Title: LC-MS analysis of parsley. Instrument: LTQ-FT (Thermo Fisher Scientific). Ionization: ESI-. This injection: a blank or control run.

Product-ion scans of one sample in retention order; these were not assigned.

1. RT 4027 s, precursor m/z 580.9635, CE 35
peaks = [(182.8322, 2208), (260.9173, 1683), (281.1409, 5957), (291.2252, 2317), (331.0493, 8423), (335.9889, 2964), (341.3182, 1196), (353.2489, 1263), (375.4167, 2085), (381.2670, 6699), (393.1829, 1682), (426.1278, 1098), (448.1732, 3665), (460.2458, 3589), (465.2766, 1718), (474.5554, 1299), (478.9650, 4363), (483.2781, 4600), (485.2446, 2236), (495.2214, 1265), (501.4549, 3999), (513.5745, 2238), (519.0122, 2031), (520.4975, 1818), (534.4216, 10000), (535.2029, 2891), (536.3588, 4363), (537.3138, 2313), (539.0644, 3784), (547.5458, 1610), (548.2000, 1670), (550.9034, 2007), (557.4163, 1405), (561.0995, 2712), (562.3548, 7080), (566.5000, 4646)]

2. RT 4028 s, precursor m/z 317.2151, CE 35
peaks = [(273.0065, 426), (299.2772, 10000), (301.2410, 246)]

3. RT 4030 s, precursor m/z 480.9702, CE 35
peaks = [(159.1349, 2085), (168.9011, 7852), (173.2137, 789), (226.9583, 726), (227.7385, 1417), (229.0024, 2534), (231.1257, 1931), (244.9681, 851), (253.2672, 1588), (259.1371, 786), (281.0530, 10000), (282.1479, 1293), (323.3186, 2217), (331.0806, 6860), (343.2286, 1951), (349.2245, 790), (351.8103, 3193), (357.4052, 854), (358.3429, 1108), (371.2622, 1135), (395.9990, 1545), (403.4520, 1393), (423.4641, 1323), (434.3058, 3225), (435.1041, 2253), (436.2716, 2169), (437.3008, 4175), (442.7128, 1207), (445.1710, 2108), (447.4383, 4570), (458.5022, 3486), (461.9026, 3035), (463.1622, 6934), (465.0877, 918), (472.3397, 1045), (477.1509, 854)]

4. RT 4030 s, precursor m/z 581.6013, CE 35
peaks = [(269.3035, 1006), (330.9181, 2018), (336.1577, 2318), (339.0977, 1011), (364.1410, 1472), (381.0749, 6763), (382.9340, 7397), (387.2512, 828), (391.3447, 828), (409.1526, 1010), (453.3722, 1009), (463.1434, 914), (471.1825, 1737), (485.4375, 1450), (498.1946, 1548), (513.9198, 7759), (515.5528, 2213), (516.4236, 6133), (517.0812, 2241), (520.7269, 1105), (521.5146, 3381), (533.5115, 1785), (535.4017, 7480), (536.0820, 3699), (536.9874, 1489), (537.7800, 1644), (539.0883, 2939), (541.0477, 1393), (551.2474, 914), (553.2613, 4209), (559.8993, 1526), (560.7965, 2017), (563.2589, 10000), (563.9719, 2292), (572.4296, 4343), (575.1926, 1833)]

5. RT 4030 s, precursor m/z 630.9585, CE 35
peaks = [(218.9338, 6245), (228.9150, 2554), (251.1283, 4448), (269.2748, 1681), (274.9595, 2261), (287.2043, 3655), (312.8763, 4304), (319.0340, 2410), (325.1936, 1462), (326.9565, 2800), (381.0206, 3418), (401.0145, 1970), (410.8193, 4336), (430.3363, 1678), (431.0577, 10000), (442.2946, 2695), (457.4619, 2480), (474.0139, 3992), (475.2382, 1630), (498.6763, 1241), (500.3199, 1248), (509.4642, 4810), (517.0959, 3696), (538.9964, 2345), (543.1700, 1715), (571.6078, 4443), (584.2667, 2207), (587.3013, 5400), (594.6153, 1238), (607.7080, 2258), (608.6989, 7441), (611.2012, 1968), (612.9146, 5664)]

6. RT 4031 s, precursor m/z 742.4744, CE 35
peaks = [(277.2113, 1244), (278.2632, 1176), (279.2939, 1814), (313.1912, 1149), (370.3314, 461), (398.0649, 617), (454.1912, 589), (486.1544, 1425), (490.0919, 685), (493.0137, 971), (505.3022, 8140), (506.3942, 10000), (523.4636, 603), (525.7964, 476), (529.0565, 302), (572.2338, 525), (576.4312, 302), (602.8342, 434), (614.4848, 525), (665.8603, 365), (669.0825, 1038), (673.9675, 396), (679.0545, 3044), (680.3712, 1527), (681.1691, 961), (696.6928, 3918), (700.0062, 462), (706.2324, 458), (720.4673, 1465), (721.9838, 984), (725.2773, 1377)]

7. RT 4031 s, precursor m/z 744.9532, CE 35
peaks = [(255.2971, 405), (277.3232, 284), (278.2891, 379), (279.3177, 744), (281.1432, 305), (456.4359, 276), (507.4772, 5327), (508.3704, 5283), (509.4484, 451), (669.8251, 373), (680.9504, 10000), (682.7851, 210), (699.2032, 703), (700.0342, 950), (701.3104, 689), (712.7072, 223), (727.1400, 226), (727.8460, 207)]

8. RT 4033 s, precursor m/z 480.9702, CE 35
peaks = [(153.1859, 1437), (168.9805, 3560), (218.8971, 1412), (220.1896, 386), (226.2848, 735), (245.0258, 2361), (271.1454, 607), (279.0785, 857), (281.1216, 10000), (298.8095, 807), (319.2745, 681), (331.2087, 2253), (332.3904, 497), (335.3399, 784), (380.9548, 460), (382.8062, 811), (393.4669, 771), (395.9428, 558), (411.0998, 629), (415.3161, 1639), (419.3109, 391), (421.0895, 2264), (425.3690, 1368), (428.3293, 829), (434.0986, 2820), (435.2611, 3140), (436.2486, 423), (437.4364, 2437), (442.0458, 1326), (443.0495, 569), (444.8615, 3611), (461.0963, 667), (462.0881, 4402), (463.2353, 6123), (466.2594, 1370), (478.3967, 493)]

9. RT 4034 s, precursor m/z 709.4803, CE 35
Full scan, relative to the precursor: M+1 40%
peaks = [(277.2537, 406), (279.2895, 10000), (371.1476, 844), (447.3461, 849), (448.1758, 306), (462.7715, 297), (505.8192, 394), (508.3192, 742), (522.6635, 240), (524.5278, 364), (620.0692, 1426), (641.8047, 1044), (653.3354, 255), (664.4709, 440), (672.3882, 258), (687.3967, 804), (689.6848, 259), (690.8854, 1259)]

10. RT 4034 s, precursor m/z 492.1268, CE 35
peaks = [(242.9498, 306), (343.0883, 240), (347.7806, 258), (384.3839, 933), (411.1735, 441), (412.1953, 380), (420.3911, 357), (423.9016, 266), (430.7871, 343), (445.3870, 5659), (446.4061, 3340), (447.2208, 301), (448.4799, 709), (453.4617, 412), (454.1919, 4534), (456.2147, 10000)]

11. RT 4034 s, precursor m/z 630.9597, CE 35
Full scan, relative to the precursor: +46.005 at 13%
peaks = [(179.1414, 538), (217.1880, 619), (281.1209, 9062), (319.0682, 6934), (337.1809, 926), (368.9503, 2671), (379.1338, 2468), (381.0187, 4373), (388.1456, 1912), (405.0900, 1663), (431.0117, 1119), (457.4705, 944), (475.4009, 1823), (526.3735, 2263), (531.0066, 2349), (541.4402, 1324), (563.3038, 1605), (567.2924, 544), (568.9431, 10000), (569.5583, 1667), (571.4921, 1606), (572.6022, 1278), (584.4409, 4380), (585.1928, 1567), (586.3305, 1030), (594.3880, 1448), (613.2761, 1569), (615.9399, 4634)]

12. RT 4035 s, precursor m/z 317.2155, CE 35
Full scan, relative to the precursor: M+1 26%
peaks = [(255.0348, 327), (270.7728, 201), (273.1611, 249), (299.2843, 10000), (301.1537, 396)]

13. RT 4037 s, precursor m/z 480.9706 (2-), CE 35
peaks = [(166.8748, 1909), (169.0236, 5645), (212.8227, 1971), (219.0323, 2473), (227.8633, 1438), (243.2346, 1501), (245.1913, 5308), (259.1166, 1238), (281.1912, 6162), (281.9522, 985), (316.9228, 1881), (331.0976, 10000), (335.1531, 1379), (337.3940, 1520), (344.8700, 1240), (391.3836, 1182), (393.3857, 1293), (395.0406, 1152), (398.5475, 1294), (403.0982, 1304), (411.1823, 1082), (412.3885, 2300), (417.2264, 970), (419.3953, 2749), (434.9528, 7417), (436.2385, 3621), (437.2829, 3540), (438.3193, 1973), (443.4391, 2952), (444.3314, 2445), (444.9656, 2208), (445.5918, 1973), (460.9314, 1417), (462.2108, 3706), (463.3112, 5693), (479.2671, 1356)]

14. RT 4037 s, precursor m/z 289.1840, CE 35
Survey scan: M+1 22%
peaks = [(271.2928, 10000), (273.2701, 386)]

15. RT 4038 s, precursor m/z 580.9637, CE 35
peaks = [(168.8661, 1864), (213.0828, 2289), (219.0477, 1857), (254.0740, 6460), (280.8389, 1755), (295.2617, 8413), (319.0463, 7153), (330.9012, 2871), (353.2019, 8955), (377.1721, 9126), (381.1746, 3013), (381.8852, 2238), (384.3088, 2988), (386.0132, 4209), (411.3240, 4402), (423.8533, 2561), (430.9398, 2715), (448.2803, 7197), (471.4637, 1859), (481.6521, 1718), (484.1970, 10000), (485.2658, 1575), (488.8228, 4927), (501.2512, 4102), (509.3251, 4553), (523.3244, 3232), (535.0062, 4563), (536.2679, 6289), (537.3641, 5996), (539.9228, 1271), (547.5555, 5669), (548.2950, 7598), (553.5616, 1565), (560.3922, 5796), (561.0442, 2460), (563.1970, 8013)]

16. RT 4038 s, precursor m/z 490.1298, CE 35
peaks = [(283.2887, 378), (348.4094, 288), (429.1543, 234), (443.3117, 326), (444.2659, 1638), (445.0757, 382), (446.2630, 439), (447.1488, 330), (454.2066, 10000), (471.2429, 335)]

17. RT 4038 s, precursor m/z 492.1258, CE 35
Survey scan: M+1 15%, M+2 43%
peaks = [(293.0490, 308), (343.0995, 1230), (356.1685, 273), (375.3403, 242), (403.4682, 201), (445.3462, 8813), (446.2946, 3267), (447.4243, 412), (454.1437, 7856), (456.2183, 10000), (474.0021, 1410)]

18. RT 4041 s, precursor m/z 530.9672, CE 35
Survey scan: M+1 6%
peaks = [(219.1737, 1912), (228.9871, 1406), (281.1592, 6567), (286.1243, 2529), (317.0984, 2876), (331.1392, 4172), (332.9095, 1390), (343.1611, 1246), (366.3306, 1317), (378.7838, 1373), (381.0540, 3191), (417.0511, 1801), (434.0581, 5068), (435.0928, 3188), (456.8118, 1333), (464.7072, 1227), (465.3619, 2090), (467.1846, 1455), (468.2925, 1660), (471.1962, 1405), (471.9031, 1334), (474.0390, 1228), (479.2734, 1622), (483.0599, 4504), (484.5057, 7129), (485.4023, 3262), (486.2394, 1338), (487.4631, 1731), (489.3232, 1659), (494.1225, 1298), (495.1997, 3523), (499.4113, 1527), (512.3422, 10000), (513.5472, 3259), (514.9699, 2242), (522.6782, 2174)]

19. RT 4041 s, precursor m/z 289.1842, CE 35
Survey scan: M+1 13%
peaks = [(245.2521, 246), (271.1887, 10000), (273.0852, 421)]

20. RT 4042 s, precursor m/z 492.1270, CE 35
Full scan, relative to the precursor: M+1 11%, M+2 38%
peaks = [(205.0878, 258), (423.9458, 407), (430.7649, 335), (445.3532, 7593), (446.3923, 3555), (448.0290, 541), (454.2900, 3743), (456.1970, 10000), (463.4865, 215), (473.3347, 786), (474.3571, 1127), (475.5187, 231)]

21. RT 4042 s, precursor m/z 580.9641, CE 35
peaks = [(175.2192, 1283), (219.1469, 3704), (266.9446, 1390), (281.0989, 4417), (311.9491, 2932), (319.0995, 10000), (325.9174, 2211), (330.9233, 1392), (334.3870, 2372), (368.1125, 1321), (380.8983, 5132), (390.3807, 1672), (402.7855, 1533), (423.4473, 1429), (428.3450, 1534), (438.2404, 3218), (448.3177, 3118), (450.2612, 1605), (479.2528, 1676), (485.3923, 3347), (488.4200, 1249), (490.3872, 1674), (508.3637, 2500), (509.3119, 1809), (513.5343, 2705), (517.2763, 2705), (521.0479, 2242), (523.1606, 1656), (534.3529, 5625), (535.2955, 6714), (540.4730, 1461), (541.1546, 3953), (543.2447, 2174), (561.3240, 1289), (562.6827, 3804), (571.5013, 2903)]

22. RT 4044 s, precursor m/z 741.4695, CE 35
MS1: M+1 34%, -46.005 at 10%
peaks = [(277.2433, 2065), (281.7420, 253), (404.9739, 231), (413.1799, 272), (471.0118, 295), (505.3794, 10000), (614.4428, 231), (636.5505, 338), (653.7321, 222), (657.1603, 431), (677.1115, 367), (694.6944, 262), (696.0980, 331), (698.3714, 293), (720.7078, 423), (723.1987, 870), (727.3341, 422)]

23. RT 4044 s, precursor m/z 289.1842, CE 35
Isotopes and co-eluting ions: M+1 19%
peaks = [(271.2587, 10000), (273.2406, 287)]

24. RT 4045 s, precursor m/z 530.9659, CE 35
peaks = [(213.1525, 1312), (219.0082, 2537), (257.2036, 765), (269.0963, 10000), (269.9273, 2456), (277.2480, 889), (281.1268, 9731), (281.8035, 826), (299.0670, 659), (300.0692, 598), (307.2706, 705), (311.9319, 582), (325.0292, 1410), (331.1555, 6807), (359.2223, 1929), (366.3076, 948), (381.1645, 8706), (405.7915, 918), (422.7880, 826), (434.1113, 643), (441.2823, 1321), (443.6697, 1069), (449.3450, 889), (457.0972, 1256), (464.9929, 769), (470.1306, 2327), (475.0128, 765), (483.8718, 5083), (484.9768, 2954), (497.2193, 1010), (501.1607, 1119), (503.2831, 887), (507.5375, 6626), (510.7242, 1482), (512.1553, 5229), (513.0943, 3809)]

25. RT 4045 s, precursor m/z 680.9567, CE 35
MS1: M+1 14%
peaks = [(233.9781, 2097), (296.2267, 3787), (350.0233, 2815), (374.3582, 4556), (410.2001, 1072), (418.3819, 1278), (459.2978, 2656), (493.1395, 2352), (505.4091, 1278), (526.2710, 2878), (537.1491, 1074), (544.8558, 1639), (548.9573, 3425), (567.4128, 4143), (576.9547, 1687), (579.5516, 4092), (592.4954, 5127), (596.2425, 1177), (596.9773, 1665), (599.6837, 1641), (608.5541, 1901), (610.5595, 2400), (612.6866, 1689), (620.5386, 5366), (622.7750, 3525), (634.4641, 10000), (635.2239, 3459), (636.9531, 1074), (657.6642, 7129), (658.6049, 1637), (660.5643, 5068), (661.7776, 5015), (678.7468, 1586)]

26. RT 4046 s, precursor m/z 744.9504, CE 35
peaks = [(259.1711, 311), (279.2243, 584), (392.4000, 217), (413.3659, 442), (505.0051, 612), (506.1221, 228), (507.4634, 8911), (508.4409, 8359), (509.3600, 760), (549.1431, 248), (677.1185, 262), (681.0981, 10000), (682.4494, 503), (685.8449, 293), (691.6773, 387), (694.6707, 478), (699.2781, 933), (700.1847, 1871), (701.0583, 551), (721.9030, 357), (725.1216, 761), (726.4360, 753), (727.2964, 373), (727.9044, 209)]

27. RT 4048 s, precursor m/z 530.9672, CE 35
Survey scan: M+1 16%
peaks = [(169.0691, 1796), (180.8856, 2024), (219.1177, 5029), (231.1495, 2396), (259.1983, 3120), (269.0468, 2094), (281.1232, 7476), (323.3420, 3408), (331.0362, 9648), (356.9259, 891), (361.3419, 2042), (376.0557, 880), (378.9274, 883), (380.9774, 2854), (382.2245, 1218), (395.1998, 4709), (425.1443, 2216), (439.7251, 2791), (444.9391, 1304), (457.5399, 5762), (463.4537, 1975), (465.9755, 1720), (466.7722, 1136), (469.5265, 3276), (471.2172, 2688), (473.2708, 2708), (475.1992, 1383), (484.5120, 10000), (485.3922, 3530), (486.5790, 7822), (495.2443, 3911), (496.4106, 2399), (501.2570, 3032), (503.1398, 1897), (513.2862, 3540), (522.1234, 1852)]

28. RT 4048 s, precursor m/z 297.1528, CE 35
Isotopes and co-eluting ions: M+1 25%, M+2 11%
peaks = [(182.9510, 10000), (184.0406, 521), (185.0452, 356), (195.0952, 203), (197.0817, 334), (197.9842, 1003), (225.1547, 538), (233.2555, 452), (235.2972, 516), (236.7857, 218), (239.0785, 781), (250.8220, 752), (253.1332, 1028), (276.9066, 581), (279.2201, 1218), (281.0019, 2070)]

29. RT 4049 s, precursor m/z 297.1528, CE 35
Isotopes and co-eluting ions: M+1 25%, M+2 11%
peaks = [(184.8654, 695), (211.1843, 315), (225.1239, 310), (237.2379, 5625), (239.1502, 425), (241.2444, 654), (253.2368, 2437), (255.1520, 3247), (263.1748, 2925), (281.2385, 10000), (282.9955, 1237)]

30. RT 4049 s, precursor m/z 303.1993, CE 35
peaks = [(259.1121, 220), (285.1911, 10000)]

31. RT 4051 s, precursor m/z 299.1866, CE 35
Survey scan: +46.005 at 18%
peaks = [(136.9742, 389), (211.2415, 582), (213.2296, 705), (214.2386, 223), (219.1586, 520), (231.0174, 290), (237.2337, 5610), (239.1322, 604), (241.0047, 257), (253.0881, 2366), (255.2419, 3079), (263.1295, 3342), (270.9899, 274), (278.8027, 329), (281.2128, 10000), (281.9283, 258), (283.0754, 2352)]

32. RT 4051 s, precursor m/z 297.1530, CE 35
peaks = [(170.1250, 343), (182.9613, 10000), (184.0698, 458), (198.0266, 1002), (213.0761, 237), (225.0333, 369), (233.2956, 460), (235.2359, 644), (251.3152, 596), (253.2151, 2534), (254.1783, 216), (265.1143, 311), (276.9771, 260), (279.0595, 2311), (281.2407, 2739)]

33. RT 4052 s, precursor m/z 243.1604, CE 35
peaks = [(72.9552, 202), (137.1819, 247), (153.0661, 336), (154.9511, 313), (161.1130, 255), (163.0578, 455), (169.8419, 274), (174.9325, 1880), (183.0824, 2600), (199.1765, 3049), (206.9919, 1096), (214.9536, 524), (223.2363, 524), (225.1077, 10000), (225.9573, 1580), (226.8827, 231)]

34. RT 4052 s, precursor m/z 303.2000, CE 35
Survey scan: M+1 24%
peaks = [(259.1663, 206), (285.2230, 10000), (287.3318, 203)]

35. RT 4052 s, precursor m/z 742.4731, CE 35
peaks = [(292.9869, 451), (300.2896, 754), (323.3707, 466), (385.3537, 485), (413.3235, 2429), (458.4410, 377), (477.4723, 724), (505.4026, 10000), (506.3794, 7456), (512.8939, 975), (597.2054, 305), (606.1668, 1493), (618.0328, 810), (625.6173, 377), (643.5519, 2793), (676.9698, 3054), (682.4781, 668), (684.1718, 1025), (696.4819, 898), (698.6289, 4631), (722.1280, 340), (723.5355, 2292), (724.8989, 934), (733.1879, 953), (738.8869, 808)]

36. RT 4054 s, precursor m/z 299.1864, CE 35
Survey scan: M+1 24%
peaks = [(137.0433, 228), (185.0092, 718), (211.1849, 618), (213.1875, 266), (219.0077, 251), (225.1661, 213), (237.2389, 5747), (239.2438, 448), (241.0854, 365), (253.1154, 2395), (255.2039, 3647), (263.1077, 3142), (279.1825, 386), (281.2050, 10000), (283.2532, 778)]

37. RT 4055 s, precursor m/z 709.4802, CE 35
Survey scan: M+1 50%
peaks = [(279.3398, 10000), (280.3187, 7065), (397.2834, 247), (415.1774, 265), (446.9562, 1136), (448.2095, 750), (451.5042, 413), (603.7797, 412), (626.0728, 278), (627.8907, 446), (642.4006, 390), (645.6834, 214), (649.7756, 214), (651.8847, 213), (664.0773, 993), (671.0057, 231), (691.2398, 297), (700.0054, 248)]

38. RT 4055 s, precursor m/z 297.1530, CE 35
peaks = [(182.9690, 10000), (184.0624, 1113), (198.0489, 404), (212.0875, 479), (233.0476, 281), (253.3135, 1794), (269.3026, 259), (279.2274, 1620), (281.0656, 2727)]

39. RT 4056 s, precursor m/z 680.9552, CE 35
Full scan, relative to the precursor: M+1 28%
peaks = [(249.2487, 1321), (254.2235, 2568), (280.3333, 1901), (281.1537, 1193), (310.8511, 1572), (361.1910, 1952), (381.1586, 1698), (387.0211, 1952), (417.4443, 2203), (431.0215, 1070), (435.0895, 2332), (445.3994, 2847), (479.3732, 3464), (487.1804, 5171), (506.2064, 2450), (509.7554, 1825), (534.4037, 5410), (539.0817, 1698), (542.2886, 2893), (559.1805, 1193), (570.9885, 1516), (574.2502, 2313), (575.4335, 1698), (613.0767, 10000), (620.0705, 1823), (621.5903, 2308), (623.4811, 3210), (633.1678, 3552), (636.4124, 2939), (637.3254, 3711), (645.2149, 1716), (661.0218, 6421), (662.8441, 6201)]

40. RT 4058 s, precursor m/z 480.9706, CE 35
peaks = [(168.9763, 2083), (218.9749, 1006), (245.2564, 1273), (280.9574, 5820), (331.0025, 3130), (339.0002, 527), (351.1082, 1473), (355.0624, 459), (368.1470, 600), (372.1476, 725), (373.1426, 553), (382.6707, 616), (384.9718, 1539), (391.2336, 673), (392.4837, 565), (393.9068, 984), (399.4443, 1024), (408.7006, 553), (413.0497, 1043), (415.1760, 837), (418.1625, 974), (423.4193, 1772), (433.9843, 912), (435.1732, 1364), (436.2989, 2383), (437.3787, 2847), (438.1875, 2399), (442.2213, 644), (443.1093, 1150), (445.2874, 1459), (446.1395, 3594), (449.2586, 493), (452.4131, 492), (453.4453, 840), (460.9614, 522), (462.9135, 10000)]
